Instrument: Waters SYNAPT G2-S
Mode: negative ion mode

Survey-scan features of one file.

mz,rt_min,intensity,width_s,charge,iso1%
415.020,4.53,5.3e2,13,-,-
385.189,4.53,4.6e2,20,-,-
796.831,4.55,5.3e2,21,-,-
670.848,4.55,5.2e2,23,-,-
323.110,4.55,4.4e2,7,-,-
467.854,4.55,4.0e2,18,-,-
679.261,4.56,8.1e2,27,-,-
385.101,4.56,5.7e2,23,-,-
150.938,4.56,5.6e2,87,-,-
710.150,4.56,5.2e2,19,-,-
281.249,4.56,5.0e2,15,-,-
858.800,4.56,4.9e2,6,-,-
245.896,4.56,4.4e2,12,-,-
284.267,4.58,1.2e3,37,-,-
293.987,4.58,6.0e2,34,-,-
299.148,4.58,4.9e2,12,-,-
262.891,4.58,4.4e2,8,-,-
515.894,4.58,4.2e2,17,-,-
442.893,4.61,8.1e2,40,-,-
363.118,4.61,7.8e2,22,-,-
324.898,4.61,5.8e2,28,-,-
309.099,4.61,4.9e2,16,-,-
99.926,4.61,4.8e2,16,-,-
345.108,4.61,4.5e2,16,-,-
206.898,4.63,4.6e2,14,-,-
117.929,4.63,4.3e2,16,-,-
716.811,4.64,7.1e2,43,-,-
738.796,4.64,5.4e2,27,-,-
132.868,4.64,5.1e2,64,-,-
270.105,4.64,5.1e2,9,-,-
419.090,4.64,4.4e2,22,-,-
358.934,4.64,4.2e2,11,-,-
249.036,4.66,1.9e3,6,-,-
317.022,4.66,1.2e3,6,-,-
243.124,4.66,1.0e3,14,-,-
243.019,4.66,7.6e2,8,-,-
923.829,4.66,7.2e2,24,-,-
245.012,4.66,5.9e2,15,-,-
262.926,4.66,5.3e2,18,-,-
664.798,4.66,4.3e2,13,-,-
